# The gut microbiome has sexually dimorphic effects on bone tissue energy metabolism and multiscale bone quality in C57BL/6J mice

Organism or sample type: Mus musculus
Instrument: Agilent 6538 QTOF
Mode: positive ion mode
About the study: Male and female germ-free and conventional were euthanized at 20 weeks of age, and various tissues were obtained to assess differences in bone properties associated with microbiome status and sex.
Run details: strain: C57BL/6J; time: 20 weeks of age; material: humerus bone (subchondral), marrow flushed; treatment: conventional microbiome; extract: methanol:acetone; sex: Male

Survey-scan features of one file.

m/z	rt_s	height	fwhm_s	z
576.401	60	9.1e5	5	1
415.208	60	7.5e5	5	1
851.389	60	7.2e5	10	1
532.379	60	4.5e5	5	1
449.279	60	3.7e5	5	1
119.082	60	2.0e5	5	-
488.352	60	1.5e5	5	-
639.395	60	1.4e5	5	-
683.421	60	1.4e5	5	-
405.255	60	1.3e5	5	-
641.358	60	1.0e5	8	-
103.952	60	8.8e4	7	-
597.328	60	7.0e4	8	-
632.467	60	6.2e4	7	-
669.410	62	2.2e6	5	1
437.183	62	1.4e6	7	1
664.453	62	1.3e6	7	1
713.437	62	9.6e5	11	1
245.133	62	8.8e5	8	1
289.155	62	5.9e5	8	1
124.082	62	5.5e5	7	-
488.290	62	1.4e5	15	1
136.110	62	1.1e5	10	-
727.449	62	8.1e4	10	-
100.109	62	4.3e4	11	-
588.436	62	4.1e4	12	-
544.411	62	3.8e4	11	-
122.095	63	4.0e5	10	-
757.458	63	3.9e5	18	-
685.386	63	1.2e5	8	-
720.515	63	9.9e4	5	-
722.495	63	5.4e4	8	-
453.164	65	6.2e4	15	-
708.476	66	6.4e5	11	1
102.127	66	4.3e5	14	1
764.539	66	5.0e4	8	-
313.239	66	2.5e4	5	-
751.526	66	2.4e4	5	-
312.230	67	1.5e5	12	-
729.410	67	1.1e5	10	1
231.117	67	2.3e4	5	-
628.336	70	6.2e4	10	1
553.308	70	2.0e4	7	-
794.551	71	5.2e4	19	1
574.424	71	2.9e4	10	-
752.509	73	2.6e5	18	1
774.437	73	2.1e4	7	-
780.536	74	6.4e5	15	1
243.117	74	3.0e4	23	-
604.429	75	1.5e6	10	1
597.336	75	3.2e4	10	-
619.450	75	2.3e4	7	-
578.406	75	1.9e4	8	-
192.155	78	4.2e5	18	1
174.143	78	2.2e5	18	-
267.056	78	3.7e4	15	-
175.150	78	2.1e4	16	-
634.445	78	2.1e4	8	-
648.459	80	2.5e6	8	1
662.473	80	1.0e5	10	1
356.256	80	8.8e4	16	1
838.573	80	4.9e4	11	1
134.113	80	3.1e4	18	-
156.135	80	3.1e4	18	-
444.272	80	2.9e4	16	-
622.431	80	2.8e4	11	-
116.106	80	2.3e4	12	-
474.252	80	2.2e4	5	-
824.562	81	4.4e5	10	1
400.250	81	2.8e4	16	-
298.220	81	1.8e4	10	-
342.205	81	1.7e4	8	-
706.497	82	9.3e4	12	1
321.123	82	4.3e4	15	-
275.107	82	3.1e4	18	-
817.457	82	2.8e4	38	-
192.020	82	1.9e4	18	-
692.488	84	1.7e6	12	1
319.132	84	4.3e4	22	-
678.466	84	3.0e4	8	-
720.515	84	2.1e4	5	-
265.076	84	2.0e4	11	-
342.244	84	2.0e4	12	-
669.410	85	7.5e5	10	1
664.453	85	5.4e5	10	1
685.386	85	9.2e4	10	1
683.421	85	3.9e4	10	-
488.298	85	2.1e4	16	-
628.336	86	4.8e4	14	1
275.141	86	2.1e4	8	-
287.053	86	1.9e4	8	-
214.136	88	1.9e5	26	1
333.182	88	3.9e4	14	-
555.085	88	1.8e4	11	-
289.036	89	8.0e4	25	-
750.525	89	6.1e4	19	1
882.602	89	1.6e4	14	-
421.196	89	1.3e4	7	-
440.060	89	1.2e4	5	-
385.137	89	1.0e4	11	-
736.510	90	8.5e5	19	1
868.586	90	9.5e4	23	1
727.449	90	6.1e4	11	1
722.495	90	3.4e4	14	1
195.117	90	1.8e4	19	-
713.437	92	9.8e5	11	1
708.476	92	4.3e5	14	1
729.410	92	8.8e4	14	1
174.010	92	3.1e4	26	-
319.169	92	2.3e4	10	-
841.556	92	2.2e4	12	-
245.133	92	9.9e3	56	-
840.558	93	5.2e4	42	1
861.487	93	1.4e4	19	-
173.076	96	3.6e4	25	-
363.155	96	2.4e4	38	-
391.188	96	1.4e4	14	-
414.266	96	9.7e3	5	-
108.077	96	8.6e3	30	-
465.222	97	1.5e4	15	-
257.097	97	8.7e3	23	-
766.521	99	2.5e4	16	1
289.155	99	8.3e3	26	-
771.478	100	6.7e4	12	1
825.571	100	4.3e4	7	-
783.542	100	1.0e4	10	-
363.189	100	9.2e3	14	-
757.458	101	8.8e5	14	1
752.509	101	2.7e5	16	1
773.431	101	5.4e4	20	1
825.451	101	1.1e4	7	-
425.009	104	7.5e3	12	-
435.215	107	1.3e4	15	-
217.097	108	1.0e6	20	1
884.586	109	1.9e4	27	1
838.583	109	1.5e4	18	1
810.551	109	1.4e4	16	1
509.252	109	1.3e4	19	-
796.533	111	1.2e5	40	1
815.500	111	5.7e4	16	1
801.487	112	6.7e5	14	1
825.561	112	7.5e4	14	-
818.462	112	1.1e4	22	-
869.474	112	8.6e3	8	-
197.001	116	1.5e5	19	1
123.054	116	9.2e4	12	-
284.203	116	6.7e4	15	1
239.142	116	6.2e4	16	-
203.011	116	4.4e4	34	-
240.149	116	7.5e3	8	-
912.614	118	2.4e4	31	1
479.241	118	1.1e4	14	-
429.163	119	1.8e4	22	-
414.974	119	1.3e4	20	-
882.602	119	1.1e4	12	-
138.101	120	6.4e4	14	-
407.182	120	3.4e4	23	-
553.275	120	1.2e4	19	-
414.981	120	1.1e4	12	-
218.982	122	6.5e4	25	-
859.529	122	5.3e4	12	1
135.001	122	2.9e4	63	-
841.556	122	2.1e4	25	1
286.971	122	1.7e4	19	-
956.639	122	8.7e3	8	-
845.516	123	5.3e5	11	1
110.031	123	1.9e4	18	-
354.958	123	1.6e4	16	-
434.250	124	6.7e4	10	2
153.039	124	4.1e4	18	-
124.152	124	1.4e4	8	-
261.425	124	9.6e3	10	-
261.448	124	9.3e3	11	-
261.128	126	2.7e6	19	1
797.515	126	1.3e4	8	-
328.230	129	3.2e4	16	-
451.205	130	2.4e4	10	1
301.122	130	1.4e4	22	-
270.975	130	1.3e4	33	-
371.943	130	1.0e4	18	-
597.302	130	9.2e3	15	-
437.183	131	3.2e4	12	1
473.193	131	2.6e4	14	-
463.274	131	2.5e4	14	2
451.212	131	2.3e4	20	-
283.172	131	1.3e4	16	-
123.154	131	8.5e3	5	-
628.336	131	8.2e3	14	-
903.555	133	4.3e4	12	1
277.118	133	1.3e4	15	-
889.538	134	3.3e5	11	1
456.264	134	1.8e5	12	2
517.218	134	1.6e4	16	-
160.127	134	1.3e4	18	-
203.046	135	3.0e4	20	-
104.990	135	1.9e4	22	-
305.154	137	1.3e6	18	1
102.088	137	9.9e4	34	-
841.537	137	1.1e4	10	-
529.294	137	1.0e4	11	-
